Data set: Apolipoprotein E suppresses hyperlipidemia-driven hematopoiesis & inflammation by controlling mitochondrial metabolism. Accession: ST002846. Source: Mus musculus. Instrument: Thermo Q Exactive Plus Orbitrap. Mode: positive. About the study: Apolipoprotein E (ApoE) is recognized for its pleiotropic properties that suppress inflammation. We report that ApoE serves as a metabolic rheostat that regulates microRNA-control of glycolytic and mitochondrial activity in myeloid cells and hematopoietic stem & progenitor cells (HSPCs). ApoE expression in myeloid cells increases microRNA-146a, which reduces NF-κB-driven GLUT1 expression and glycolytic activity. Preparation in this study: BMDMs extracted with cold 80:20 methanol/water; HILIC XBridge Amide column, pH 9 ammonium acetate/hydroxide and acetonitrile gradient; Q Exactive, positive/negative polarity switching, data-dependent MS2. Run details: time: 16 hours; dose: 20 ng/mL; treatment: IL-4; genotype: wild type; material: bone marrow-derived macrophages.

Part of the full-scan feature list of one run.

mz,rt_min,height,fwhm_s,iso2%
452.337,2.94,7.0e5,8,-
420.332,2.94,6.0e5,15,-
537.536,2.94,5.5e5,10,-
423.251,2.94,5.1e5,8,-
506.254,2.94,4.9e5,7,-
810.527,2.94,4.8e5,12,-
821.532,2.94,4.4e5,8,-
427.245,2.94,4.0e5,7,-
803.521,2.94,3.9e5,10,-
522.250,2.94,3.6e5,7,-
805.536,2.94,3.2e5,8,-
859.486,2.94,3.1e5,12,-
463.317,2.94,2.7e5,7,-
413.267,2.94,2.7e5,7,-
824.544,2.94,2.7e5,8,-
429.373,2.94,2.6e5,12,-
843.513,2.94,2.6e5,10,-
463.131,2.94,2.4e5,7,-
363.252,2.94,2.0e5,8,-
414.358,2.94,1.8e5,10,-
460.400,2.94,1.8e5,7,-
547.458,2.94,1.8e5,7,-
223.063,2.94,1.5e5,7,-
93.171,2.94,1.5e5,7,-
727.384,2.94,1.2e5,8,-
504.390,2.94,1.2e5,7,-
444.299,2.94,1.1e5,8,-
386.327,2.97,1.3e6,12,-
356.316,2.97,1.1e6,10,-
377.233,2.97,8.8e5,10,40
415.189,2.97,8.0e5,8,-
389.269,2.97,6.5e5,10,-
155.143,2.97,5.7e5,12,-
388.342,2.97,5.4e5,10,-
388.306,2.97,3.3e5,12,-
340.293,2.97,2.8e5,18,-
484.254,2.97,2.1e5,7,-
384.347,2.97,1.9e5,7,-
400.342,2.97,1.6e5,8,-
404.337,3.00,1.5e6,10,-
387.157,3.00,1.3e6,8,-
396.275,3.00,1.2e6,10,-
342.300,3.00,1.2e6,8,-
387.311,3.00,1.2e6,10,-
344.279,3.00,1.1e6,8,-
325.274,3.00,9.5e5,8,-
169.159,3.00,7.5e5,13,-
436.270,3.00,5.5e5,10,-
371.316,3.00,4.5e5,12,-
308.143,3.00,4.1e5,8,-
425.267,3.00,4.0e5,12,-
419.282,3.00,4.0e5,8,-
538.520,3.00,3.4e5,10,-
370.331,3.00,3.1e5,13,-
399.215,3.00,3.1e5,8,-
279.159,3.00,2.9e5,7,-
363.288,3.00,2.6e5,10,-
381.110,3.00,2.4e5,7,-
390.322,3.00,2.4e5,7,-
435.286,3.00,2.0e5,8,-
379.248,3.02,1.6e6,8,-
297.242,3.02,1.4e6,12,-
457.304,3.02,1.4e6,10,-
209.154,3.02,1.2e6,8,-
360.181,3.02,1.0e6,10,-
792.573,3.02,9.3e5,13,-
333.206,3.02,9.1e5,8,-
343.284,3.02,8.1e5,10,-
502.317,3.02,7.7e5,8,-
424.283,3.02,7.5e5,7,-
430.243,3.02,7.5e5,7,-
360.311,3.02,7.1e5,8,-
113.096,3.02,6.6e5,15,-
790.557,3.02,6.5e5,13,-
444.380,3.02,6.5e5,7,-
328.284,3.02,6.2e5,8,-
311.258,3.02,6.0e5,10,-
408.238,3.02,6.0e5,10,-
343.154,3.02,5.3e5,8,-
371.183,3.02,5.3e5,8,-
223.097,3.02,5.2e5,12,-
183.138,3.02,5.1e5,13,-
341.305,3.02,5.1e5,8,-
190.050,3.02,4.9e5,12,-
413.230,3.02,4.9e5,7,-
795.563,3.02,4.5e5,7,-
163.075,3.02,4.5e5,8,-
329.268,3.02,4.5e5,10,-
440.410,3.02,4.4e5,8,-
337.274,3.02,4.2e5,12,-
358.331,3.02,4.2e5,8,-
209.178,3.02,4.1e5,7,-
191.143,3.02,4.0e5,7,-
392.254,3.02,3.8e5,7,-
361.236,3.02,3.6e5,8,-
335.199,3.02,3.5e5,7,-
352.210,3.02,3.5e5,8,-
441.788,3.02,3.5e5,7,-
429.261,3.02,3.4e5,8,-
416.301,3.02,3.3e5,7,-
400.305,3.02,3.3e5,13,-
141.127,3.02,3.3e5,12,-
372.274,3.02,3.2e5,10,-
137.133,3.02,3.0e5,23,-
417.204,3.02,3.0e5,7,-
123.117,3.02,2.8e5,32,-
353.306,3.02,2.8e5,13,-
338.196,3.02,2.6e5,8,-
311.179,3.02,2.5e5,7,-
300.253,3.05,1.7e6,10,-
408.368,3.05,1.2e6,8,-
283.227,3.05,1.1e6,10,-
393.265,3.05,1.0e6,10,-
354.285,3.05,1.0e6,8,-
438.285,3.05,9.6e5,8,-
354.337,3.05,9.5e5,7,-
364.342,3.05,9.4e5,10,-
316.248,3.05,9.1e5,15,-
307.167,3.05,8.3e5,10,-
251.201,3.05,8.0e5,8,-
389.173,3.05,7.6e5,8,-
269.100,3.05,7.6e5,10,-
267.172,3.05,7.5e5,8,-
418.316,3.05,7.5e5,10,-
374.290,3.05,7.1e5,15,-
373.199,3.05,6.0e5,7,-
369.352,3.05,5.9e5,13,-
291.193,3.05,4.7e5,7,-
383.331,3.05,4.6e5,7,-
356.279,3.05,4.6e5,10,-
421.317,3.05,4.3e5,7,-
413.324,3.05,4.2e5,7,-
355.224,3.05,4.2e5,12,-
369.300,3.05,3.8e5,12,-
346.295,3.05,3.7e5,8,-
378.358,3.05,3.6e5,7,-
345.300,3.05,3.5e5,7,-
313.274,3.05,3.5e5,7,-
440.301,3.05,3.4e5,7,-
331.248,3.05,3.0e5,12,-
344.316,3.05,2.9e5,13,-
169.122,3.05,2.7e5,21,-
388.269,3.05,2.7e5,7,-
323.258,3.05,2.7e5,13,-
327.289,3.05,2.6e5,8,-
459.214,3.05,2.5e5,7,-
342.263,3.05,2.5e5,8,-
281.090,3.05,2.1e5,10,-
381.315,3.08,1.6e6,8,-
443.334,3.08,1.6e6,8,-
452.394,3.08,1.5e6,7,-
496.421,3.08,1.5e6,8,-
328.248,3.08,1.3e6,8,-
363.304,3.08,1.3e6,8,-
415.282,3.08,1.2e6,8,-
382.222,3.08,1.1e6,10,-
599.390,3.08,1.1e6,8,-
293.152,3.08,9.8e5,8,-
423.274,3.08,9.3e5,10,-
410.254,3.08,9.0e5,8,-
341.267,3.08,8.7e5,12,-
399.308,3.08,8.7e5,8,-
371.256,3.08,8.7e5,8,-
348.311,3.08,8.2e5,8,-
399.325,3.08,8.0e5,7,-
330.264,3.08,7.9e5,15,-
385.293,3.08,7.4e5,10,-
517.350,3.08,7.3e5,7,-
328.321,3.08,7.2e5,8,-
326.305,3.08,7.0e5,7,-
355.283,3.08,6.9e5,12,-
237.185,3.08,6.5e5,10,-
751.510,3.08,6.3e5,7,-
333.300,3.08,6.3e5,10,-
364.307,3.08,6.1e5,10,-
281.248,3.08,6.1e5,8,-
401.268,3.08,6.0e5,7,-
372.310,3.08,5.8e5,12,-
299.258,3.08,5.7e5,8,-
314.232,3.08,5.7e5,10,-
346.259,3.08,5.7e5,15,-
473.324,3.08,5.5e5,7,-
98.320,3.08,5.4e5,10,-
457.350,3.08,5.2e5,7,-
223.169,3.08,5.1e5,8,-
298.238,3.08,5.1e5,8,-
367.336,3.08,5.0e5,7,-
458.347,3.08,4.8e5,8,-
307.227,3.08,4.5e5,7,-
185.154,3.08,4.0e5,15,-
403.305,3.08,3.9e5,8,-
362.290,3.08,3.6e5,13,-
358.258,3.08,3.4e5,10,-
360.238,3.08,3.4e5,17,-
295.263,3.08,3.3e5,7,-
360.274,3.08,2.9e5,12,-
370.295,3.08,2.7e5,10,-
353.267,3.08,2.6e5,8,-
352.233,3.08,2.6e5,7,-
340.248,3.08,2.5e5,22,-
390.285,3.08,2.5e5,28,-
441.262,3.08,2.3e5,13,-
359.280,3.08,2.1e5,10,-
334.295,3.11,1.6e6,10,-
322.295,3.11,1.6e6,12,-
503.335,3.11,1.6e6,8,-
253.216,3.11,1.2e6,10,-
459.308,3.11,1.2e6,8,-
357.240,3.11,1.1e6,8,-
540.447,3.11,1.0e6,8,-
487.361,3.11,1.0e6,8,-
382.317,3.11,8.8e5,10,-
445.292,3.11,8.6e5,8,-
429.319,3.11,7.3e5,8,-
295.154,3.11,6.7e5,7,-
605.402,3.11,6.5e5,7,-
561.376,3.11,6.4e5,7,-
502.374,3.11,5.9e5,8,-
267.232,3.11,5.7e5,8,-
366.321,3.11,5.6e5,10,-
322.259,3.11,5.5e5,12,-
312.181,3.11,5.4e5,10,-
395.243,3.11,5.4e5,15,-
285.243,3.11,5.1e5,12,-
279.136,3.11,5.1e5,7,-
333.110,3.11,5.0e5,7,-
317.269,3.11,4.7e5,8,-
352.248,3.11,4.4e5,13,-
316.285,3.11,3.7e5,7,-
300.199,3.11,3.5e5,7,-
295.226,3.11,3.4e5,8,-
284.222,3.11,3.4e5,13,-
339.251,3.11,3.2e5,8,-
300.217,3.13,1.7e6,10,-
533.345,3.13,1.7e6,8,-
303.253,3.13,1.6e6,10,-
339.289,3.13,1.3e6,20,-
489.319,3.13,1.2e6,8,-
341.209,3.13,1.1e6,8,-
227.164,3.13,1.0e6,10,-
352.306,3.13,9.9e5,10,-
271.227,3.13,9.4e5,10,-
319.284,3.13,9.0e5,12,-
294.155,3.13,9.0e5,10,-
454.374,3.13,8.6e5,8,-
325.235,3.13,8.1e5,10,-
584.473,3.13,8.0e5,8,-
277.128,3.13,7.6e5,8,-
410.348,3.13,7.6e5,8,-
473.345,3.13,7.5e5,8,-
628.498,3.13,7.0e5,8,-
531.387,3.13,6.9e5,8,-
277.144,3.13,6.8e5,8,-
546.401,3.13,6.6e5,8,-
649.427,3.13,6.2e5,7,-
475.303,3.13,5.5e5,7,-
517.371,3.13,5.0e5,7,-
315.084,3.13,5.0e5,7,-
330.227,3.13,5.0e5,13,-
283.190,3.13,4.7e5,12,-
183.174,3.13,4.7e5,20,-
384.238,3.13,4.4e5,10,-
352.160,3.13,4.4e5,7,-
395.256,3.13,4.3e5,10,-
270.243,3.13,4.3e5,7,-
300.290,3.13,4.2e5,7,-
332.243,3.13,4.1e5,17,-
321.146,3.13,4.0e5,8,-
135.117,3.13,3.8e5,12,-
359.183,3.13,3.1e5,12,-
317.232,3.13,3.0e5,18,-
614.483,3.16,1.7e6,8,-
577.371,3.16,1.6e6,8,-
242.211,3.16,1.5e6,10,-
635.412,3.16,1.5e6,8,-
327.193,3.16,1.5e6,8,-
285.094,3.16,1.5e6,10,-
396.332,3.16,1.1e6,8,-
357.300,3.16,1.0e6,10,-
286.201,3.16,1.0e6,13,-
230.175,3.16,9.8e5,10,-
498.400,3.16,9.7e5,8,-
440.358,3.16,9.6e5,8,-
191.179,3.16,9.1e5,7,-
338.254,3.16,8.7e5,12,-
353.209,3.16,8.6e5,10,-
367.211,3.16,8.4e5,12,-
272.186,3.16,8.3e5,12,-
239.201,3.16,7.4e5,10,-
590.426,3.16,6.8e5,7,-
318.264,3.16,6.7e5,12,-
437.193,3.16,6.6e5,7,-
575.413,3.16,6.3e5,8,-
350.290,3.16,6.2e5,13,-
519.330,3.16,5.9e5,7,-
634.452,3.16,5.4e5,8,-
255.159,3.16,5.3e5,10,-
294.264,3.16,4.9e5,12,-
257.211,3.16,4.9e5,18,-
461.288,3.16,4.7e5,8,-
693.452,3.16,4.6e5,7,-
269.175,3.16,4.6e5,15,-
318.227,3.16,4.3e5,15,-
655.381,3.16,4.3e5,7,-
337.235,3.16,4.1e5,10,-
401.287,3.16,3.9e5,10,-
373.235,3.16,3.5e5,13,-
281.211,3.16,3.5e5,10,-
274.238,3.16,3.4e5,8,-
405.167,3.16,3.3e5,8,-
307.131,3.16,2.5e5,10,-
600.468,3.19,1.7e6,10,-
198.185,3.19,1.5e6,8,-
241.143,3.19,1.5e6,10,-
658.509,3.19,1.4e6,8,-
621.396,3.19,1.4e6,10,-
644.493,3.19,1.3e6,8,-
266.233,3.19,1.1e6,10,-
679.437,3.19,1.1e6,10,-
484.384,3.19,1.1e6,8,-
315.157,3.19,9.9e5,8,-
702.535,3.19,9.2e5,8,-
213.149,3.19,9.1e5,10,-
384.772,3.19,8.8e5,8,-
323.162,3.19,8.2e5,10,-
586.452,3.19,7.7e5,8,-
280.248,3.19,7.7e5,8,-
308.207,3.19,7.0e5,8,-
542.426,3.19,7.0e5,8,-
723.463,3.19,6.9e5,8,-
277.201,3.19,6.7e5,8,-
563.355,3.19,6.5e5,8,-
279.100,3.19,6.2e5,8,-
343.224,3.19,6.1e5,15,-
299.183,3.19,6.0e5,8,-
607.381,3.19,5.9e5,7,-
284.149,3.19,5.9e5,8,-
505.314,3.19,5.8e5,8,-
171.138,3.19,5.5e5,12,-
678.478,3.19,4.7e5,7,-
195.138,3.19,4.3e5,8,-
348.274,3.19,4.1e5,18,-
307.188,3.19,3.7e5,12,-
263.126,3.19,3.5e5,7,-
619.439,3.19,3.1e5,7,-
362.254,3.19,2.3e5,22,-
339.193,3.19,2.1e5,12,-
322.222,3.19,1.9e5,18,-
292.248,3.22,1.5e6,10,-
244.154,3.22,1.4e6,8,-
267.123,3.22,1.3e6,8,-
790.377,3.22,1.2e6,7,-
665.423,3.22,9.4e5,8,-
405.222,3.22,9.4e5,7,-
309.146,3.22,8.6e5,10,-
688.519,3.22,8.5e5,8,-
343.188,3.22,7.9e5,8,-
327.251,3.22,7.4e5,13,-
373.220,3.22,7.3e5,8,-
709.448,3.22,7.3e5,8,-
334.259,3.22,7.2e5,15,-
528.410,3.22,7.2e5,7,-
287.258,3.22,7.1e5,10,-
225.185,3.22,6.9e5,12,-
275.222,3.22,6.9e5,18,-
304.248,3.22,6.8e5,12,-
746.561,3.22,6.8e5,7,-
267.195,3.22,6.6e5,13,-
345.131,3.22,6.2e5,7,-
227.128,3.22,6.1e5,12,-
753.473,3.22,5.8e5,7,-
121.065,3.22,5.6e5,8,-
767.489,3.22,5.4e5,7,-
304.212,3.22,5.0e5,13,-
630.477,3.22,4.9e5,7,-
336.274,3.22,4.6e5,15,-
549.340,3.22,4.5e5,7,-
651.407,3.22,4.2e5,8,-
616.462,3.22,4.2e5,7,-
280.212,3.22,4.1e5,12,-
293.173,3.22,4.1e5,10,-
297.204,3.22,4.1e5,23,-
243.196,3.22,4.0e5,10,-
344.243,3.22,3.9e5,18,-
313.177,3.22,3.8e5,15,-
315.253,3.22,3.7e5,17,-
216.160,3.22,3.7e5,8,-
239.128,3.22,3.1e5,8,-
343.209,3.22,3.1e5,12,-
355.246,3.22,2.9e5,15,-
369.169,3.22,2.5e5,12,-
226.217,3.22,2.4e5,8,-
318.191,3.22,2.1e5,20,-
133.105,3.22,2.1e5,28,-
181.122,3.22,2.0e5,22,-
289.201,3.22,2.0e5,18,-
313.236,3.24,1.1e6,13,-
296.243,3.24,9.4e5,7,-
766.557,3.24,8.5e5,7,-
329.209,3.24,7.5e5,15,-
